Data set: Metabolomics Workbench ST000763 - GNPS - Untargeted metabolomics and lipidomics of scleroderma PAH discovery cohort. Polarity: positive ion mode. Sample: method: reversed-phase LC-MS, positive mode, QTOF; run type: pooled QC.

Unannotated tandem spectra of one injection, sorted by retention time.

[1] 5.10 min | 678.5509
184.0735	244;
185.0768	122;
186.0781	102;
187.0815	15;
675.5347	16;
678.5527	999

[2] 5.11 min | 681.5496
59.0641	10;
335.1818	6;
468.4733	12;
474.4756	9;
492.4773	7;
498.4855	124;
509.2100	5;
565.2480	8;
621.3082	70;
622.4777	249;
679.3610	7;
681.5512	999

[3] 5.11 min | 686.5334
184.0728	286;
474.4637	30;
492.4738	40;
514.4594	183;
638.4479	298;
656.9909	37;
675.5396	999;
676.5544	22;
686.5286	486

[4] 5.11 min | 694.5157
236.2358	6;
280.2600	11;
346.0092	6;
357.2375	5;
448.7823	24;
474.4659	69;
492.4802	74;
579.5335	178;
624.4024	5;
628.3997	11;
654.4005	15;
654.4253	8;
664.9825	61;
692.2999	13;
694.5143	999

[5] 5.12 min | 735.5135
184.0731	192;
185.0762	64;
186.0786	28;
514.4564	28;
617.1749	82;
638.4496	62;
675.2265	30;
676.5427	152;
677.5482	999;
697.5273	94;
705.5076	93;
735.5240	321

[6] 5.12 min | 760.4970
59.0640	105;
184.0721	999;
185.0758	74;
309.2954	45;
639.4344	45;
697.5089	40;
697.5452	81;
700.5353	64;
702.5094	104;
743.5709	35;
760.4926	768

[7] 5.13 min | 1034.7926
514.4662	58;
638.4481	157;
697.5264	999;
698.5151	30;
1034.7917	669

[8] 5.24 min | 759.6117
184.0735	269;
701.5569	999;
759.6017	238

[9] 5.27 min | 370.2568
86.0967	9;
93.0729	9;
100.1140	14;
118.9178	22;
136.9326	18;
162.9470	223;
180.9583	13;
184.0729	14;
222.0204	84;
239.1519	10;
252.1474	12;
262.2534	150;
266.1453	15;
271.1267	10;
325.2809	19;
355.2463	17;
361.2500	242;
370.2575	999

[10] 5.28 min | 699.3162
119.0848	349;
119.0941	75;
120.0898	95;
184.0748	418;
385.2881	34;
386.2947	203;
516.4641	176;
579.5306	373;
638.1488	87;
639.1735	262;
640.4541	982;
654.4428	999;
654.4634	154;
654.4797	176;
681.5459	135;
697.5202	455

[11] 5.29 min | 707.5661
184.0707	7;
494.4962	12;
500.4828	12;
518.5023	5;
524.5018	108;
648.4910	254;
707.5654	999

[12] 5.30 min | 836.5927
184.0738	110;
776.4944	34;
778.5356	999;
836.5933	389

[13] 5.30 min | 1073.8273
540.4760	22;
664.4666	117;
723.5385	999;
724.5465	37

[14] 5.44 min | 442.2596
70.0709	105;
83.0867	114;
88.1139	59;
88.1259	59;
100.1139	460;
102.1282	79;
281.2055	52;
327.2917	452;
407.2653	441;
425.3636	64;
442.2581	999

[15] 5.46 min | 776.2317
184.0719	58;
207.0311	19;
223.0626	51;
266.9978	53;
281.0505	152;
297.0818	54;
341.0151	113;
355.0693	358;
371.1009	371;
389.1114	30;
415.0354	28;
429.0865	191;
445.1188	227;
503.1046	155;
519.1357	43;
617.1735	19;
741.1906	142;
776.2309	999

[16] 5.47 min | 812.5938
184.0732	169;
625.5220	29;
626.5195	34;
627.5253	95;
711.5390	28;
753.4458	60;
754.5367	999;
794.5924	42;
812.5972	554

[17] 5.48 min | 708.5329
88.0770	8;
88.1124	35;
184.0752	34;
455.7888	14;
488.4822	56;
506.4930	92;
525.4957	7;
593.5139	30;
624.4012	8;
640.3359	8;
649.4520	12;
649.4865	8;
668.4303	23;
678.9924	38;
691.3701	14;
691.4785	37;
706.2567	8;
708.5310	999

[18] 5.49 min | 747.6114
184.0733	284;
689.5577	999;
747.6036	350

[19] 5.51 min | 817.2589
59.0630	105;
179.1026	132;
184.0712	154;
219.1736	376;
470.2354	67;
536.3478	89;
564.3355	128;
576.2688	92;
582.3559	93;
632.3288	97;
711.5579	82;
730.5421	208;
744.4257	105;
758.4098	106;
759.5735	783;
800.4807	109;
800.5184	462;
817.2608	999

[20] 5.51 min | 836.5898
184.0715	83;
600.5090	39;
651.5329	117;
776.4909	23;
776.5193	42;
778.5350	999

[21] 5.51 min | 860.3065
100.1134	61;
369.1888	89;
518.4921	109;
731.3273	119;
776.5167	61;
787.4153	209;
800.4298	62;
800.4837	50;
802.5076	48;
802.5424	125;
802.6875	50;
816.4973	76;
842.5859	38;
842.6187	38;
843.4353	89;
843.4755	999;
843.5103	145;
860.3072	454

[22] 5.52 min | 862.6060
184.0727	101;
585.5232	65;
775.5552	30;
777.5234	24;
804.5516	999;
845.5548	61;
845.5829	20;
862.6052	273

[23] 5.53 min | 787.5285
184.0730	156;
185.0753	26;
219.1743	38;
310.3051	20;
444.2152	41;
601.5150	33;
602.5233	27;
638.4330	13;
646.4901	18;
668.4107	16;
668.4416	20;
704.5229	11;
728.4390	25;
729.5242	22;
729.5711	11;
769.5914	17;
785.0178	20;
787.5218	999

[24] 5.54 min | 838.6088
184.0721	123;
753.5191	47;
780.5483	999;
838.6011	380

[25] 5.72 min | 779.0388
146.9826	141;
184.0741	113;
465.2331	101;
573.4854	258;
574.4735	37;
574.4978	40;
595.4729	999;
596.4706	238;
596.4993	59;
719.4614	997;
720.4641	289;
720.4935	106;
725.5475	42;
726.5689	63;
758.5931	57;
776.0632	87;
779.0318	562

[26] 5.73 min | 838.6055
184.0727	111;
780.5526	999;
838.6018	231

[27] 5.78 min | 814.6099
184.0726	125;
756.5499	999;
814.5983	270

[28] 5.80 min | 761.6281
184.0731	243;
703.5736	999;
761.6219	199

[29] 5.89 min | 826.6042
184.0734	186;
768.5515	999;
782.5648	33;
808.5837	43;
826.5920	962

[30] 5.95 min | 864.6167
184.0732	111;
806.5674	999;
864.6180	292

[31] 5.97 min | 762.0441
184.0722	57;
500.3114	40;
502.3218	21;
502.3433	12;
546.5159	12;
573.4832	23;
615.4952	13;
621.4878	24;
633.9238	12;
678.4407	14;
703.5748	49;
732.5104	23;
735.5872	12;
744.5453	11;
748.5594	17;
749.0609	17;
759.6037	14;
762.0445	999

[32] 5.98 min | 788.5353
184.0726	411;
185.0739	33;
478.3222	20;
502.3336	26;
599.4893	28;
599.5115	43;
603.5314	554;
605.5123	83;
647.5012	173;
728.5210	86;
729.4852	54;
729.5112	32;
729.5869	73;
730.5259	43;
730.5868	999;
778.5330	23

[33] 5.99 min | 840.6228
184.0732	114;
782.5669	999;
840.6153	296

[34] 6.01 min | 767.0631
184.0726	622;
562.4784	100;
568.4960	159;
583.4578	123;
583.4695	95;
584.4739	187;
621.5056	138;
625.5174	99;
692.5021	208;
707.4583	245;
708.4715	352;
708.5421	199;
727.5715	122;
729.5309	153;
729.5878	797;
751.5749	839;
765.0620	125;
767.0551	999

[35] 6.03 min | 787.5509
184.0727	322;
727.5743	33;
729.5873	999

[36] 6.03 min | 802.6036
184.0728	267;
219.1734	143;
220.1776	62;
597.4855	23;
619.4674	134;
743.4580	148;
744.5504	999;
780.5539	20;
782.5627	20;
785.5271	44

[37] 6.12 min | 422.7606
163.0175	48;
259.0888	29;
295.1968	41;
367.1945	999;
419.2538	95;
422.7645	278

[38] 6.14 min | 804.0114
125.0021	22;
184.0731	534;
185.0771	66;
599.4996	27;
621.4799	221;
745.4734	200;
782.5634	959;
783.5639	999;
784.5688	391;
804.0215	24

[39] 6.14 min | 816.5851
184.0721	182;
185.0724	9;
631.5479	44;
633.4731	12;
717.5876	31;
733.5443	15;
733.5737	13;
757.4827	25;
758.5670	411;
782.5623	39;
783.5677	35;
804.5309	11;
804.5564	20;
806.5665	58;
807.5715	95;
808.5783	130;
809.5775	61;
816.5815	999

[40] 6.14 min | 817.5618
184.0727	522;
185.0757	74;
631.5486	52;
632.5537	35;
645.4714	46;
645.5034	44;
717.5798	57;
718.5714	123;
758.5517	51;
758.5773	68;
759.5702	999;
769.4738	78;
782.5701	34;
783.5889	59;
804.5514	62;
805.5797	60;
806.5684	468;
811.5906	36

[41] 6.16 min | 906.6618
184.0719	154;
341.3060	68;
629.5480	959;
782.5504	24;
806.5662	498;
807.5688	999;
808.5733	28;
833.5779	34;
889.5194	25;
889.5682	106;
889.5948	34;
906.6577	93

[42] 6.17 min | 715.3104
184.0694	557;
574.4914	999

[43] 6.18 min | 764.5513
184.0724	29;
579.5332	200;
623.5012	999

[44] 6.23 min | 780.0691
184.0723	452;
185.0755	54;
575.5006	42;
597.4848	179;
721.4761	236;
758.5680	619;
759.5698	999;
760.5754	462

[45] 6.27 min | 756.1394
124.9995	21;
184.0730	999;
185.0750	42

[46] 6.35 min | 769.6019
184.0726	225;
185.0764	21;
579.5341	113;
580.5359	999;
597.4869	22;
627.5238	22;
628.5268	132;
752.5460	92;
758.5687	209

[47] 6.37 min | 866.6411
184.0727	109;
808.5805	999;
866.6352	237

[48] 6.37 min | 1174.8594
184.0727	143;
623.4977	41;
746.5663	92;
747.4918	45;
747.5735	61;
758.5637	367;
759.5689	178;
780.5480	422;
781.5536	240;
782.5615	113;
783.5671	39;
784.5846	831;
785.5843	371;
805.5597	43;
806.5637	753;
807.5635	430;
808.5797	99;
1174.8464	999

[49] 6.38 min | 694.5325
184.0725	71;
327.2027	21;
579.5340	999

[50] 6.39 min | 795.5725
184.0734	167;
185.0750	20;
502.3254	18;
579.5330	760;
606.5540	152;
623.5005	68;
626.5306	15;
654.5518	86;
747.4950	86;
778.5613	140;
781.5614	16;
782.5564	24;
783.5670	16;
784.5834	646;
785.5845	51;
786.5912	16;
795.5775	999

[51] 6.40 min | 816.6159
184.0729	184;
631.5635	74;
675.5306	56;
758.5689	999;
781.5596	22

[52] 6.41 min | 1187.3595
184.0743	77;
746.5618	25;
747.4878	54;
758.5662	80;
759.5698	37;
780.5560	39;
781.5541	35;
782.5679	66;
784.5823	812;
785.5833	149;
805.5428	29;
806.5648	999;
807.5718	156;
808.5831	128;
809.5927	54;
830.5609	40;
831.5739	65;
1187.3542	674

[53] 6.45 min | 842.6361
184.0724	118;
784.5819	999;
842.6331	225

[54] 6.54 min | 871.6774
184.0717	104;
772.5798	229;
784.5800	999;
789.5581	27;
813.6072	51;
871.6708	60

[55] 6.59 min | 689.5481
184.0729	134;
236.2385	30;
264.2650	44;
284.2924	14;
336.3200	26;
504.3015	16;
530.5297	180;
548.5411	672;
628.4841	14;
671.5409	86;
671.5735	26;
689.5555	999

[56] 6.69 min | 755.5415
146.9796	34;
184.0741	312;
327.2902	58;
328.2882	72;
441.2788	31;
442.3005	31;
572.5355	196;
586.5367	35;
612.5615	65;
613.5164	104;
613.5353	41;
614.5196	999;
696.4688	23;
696.5287	379;
733.6353	31;
734.5645	110;
738.5511	55;
753.1258	72

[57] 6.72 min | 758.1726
184.0731	999;
185.0761	30

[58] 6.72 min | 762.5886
86.0982	8;
124.9998	18;
184.0726	283;
185.0754	157;
186.0772	84;
385.2734	9;
760.1508	27;
762.5869	999

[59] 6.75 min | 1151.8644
184.0734	84;
599.4974	53;
665.6233	46;
723.4883	67;
724.5008	23;
760.5857	754;
761.5868	446;
762.5846	26;
782.5632	939;
783.5676	468;
989.7388	19;
1151.8569	999

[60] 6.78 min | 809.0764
125.0001	31;
146.9819	29;
184.0731	999;
185.0762	32;
599.5026	35;
603.5362	74;
625.5148	209;
673.5161	34;
749.5081	211;
750.5123	41;
760.5812	209;
761.5861	146;
782.5708	206;
783.5679	151;
784.5720	26;
786.6176	25;
798.5008	29;
809.0747	223

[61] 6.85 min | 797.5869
184.0731	500;
185.0774	59;
186.0796	25;
502.3286	28;
603.5349	26;
608.5656	78;
625.5193	122;
628.5318	20;
749.5073	144;
786.5978	999;
787.6018	74;
788.5964	28;
789.6180	28

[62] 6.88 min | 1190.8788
184.0729	73;
625.5159	45;
749.5062	68;
750.5164	33;
786.5984	913;
787.6030	388;
808.5791	999;
809.5814	602;
810.5916	89;
1190.8763	972

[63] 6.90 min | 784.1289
184.0726	999;
185.0758	50

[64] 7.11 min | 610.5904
59.0631	148;
150.1371	8;
264.2686	22;
283.2662	8;
311.2651	19;
312.2644	23;
313.2675	78;
337.2856	9;
338.2719	14;
339.2808	31;
369.3488	40;
534.5273	16;
573.4830	15;
575.4951	218;
592.5654	23;
593.4919	21;
593.5263	24;
610.5862	999

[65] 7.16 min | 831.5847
184.0735	222;
185.0772	37;
467.3633	15;
506.3564	53;
528.3470	26;
648.4832	15;
648.5931	17;
690.5813	15;
732.5941	24;
744.5552	17;
744.5936	26;
760.6385	21;
772.5351	29;
772.5710	16;
772.6179	72;
773.6229	527;
813.6974	20;
831.5919	999

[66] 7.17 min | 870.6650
184.0735	108;
812.6153	999;
870.6599	301

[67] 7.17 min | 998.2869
207.0312	11;
221.0864	11;
223.0634	11;
266.9990	20;
281.0502	44;
295.1048	7;
297.0840	14;
341.0176	54;
355.0696	156;
371.1009	173;
415.0418	11;
429.0905	129;
445.1201	122;
503.1067	61;
519.1328	18;
762.6231	10;
963.2552	112;
998.2853	999

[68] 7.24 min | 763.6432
86.0981	25;
124.9997	64;
184.0722	999;
185.0751	423;
511.3560	26;
761.1653	98

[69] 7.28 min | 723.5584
579.5327	22;
580.5359	245;
581.5389	215;
582.5420	999;
723.5599	965

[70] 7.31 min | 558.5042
229.2132	20;
257.2071	44;
285.2423	289;
313.2777	292;
341.3098	50;
523.4683	999;
541.4794	37

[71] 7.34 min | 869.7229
184.0730	155;
811.6669	999

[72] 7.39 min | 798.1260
125.0001	30;
184.0728	999;
185.0764	109;
605.5436	34;
624.5635	56;
656.5675	51;
657.5689	32;
748.5590	85;
751.5220	61;
762.6010	100;
774.5751	28;
784.5813	180;
785.5860	57;
785.6501	320;
786.6265	43;
788.6147	573;
789.6203	288;
790.6219	139

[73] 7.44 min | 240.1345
84.0809	82;
85.0411	373;
102.0929	26;
115.0202	28;
127.0480	48;
127.0860	522;
149.0210	31;
156.0687	16;
163.0756	55;
181.1050	46;
195.1248	90;
198.0941	115;
198.1225	48;
205.0582	12;
240.1342	999

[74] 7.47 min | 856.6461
184.0727	114;
673.5120	7;
796.6379	38;
797.5184	7;
797.6198	8;
798.6342	226;
856.6394	999
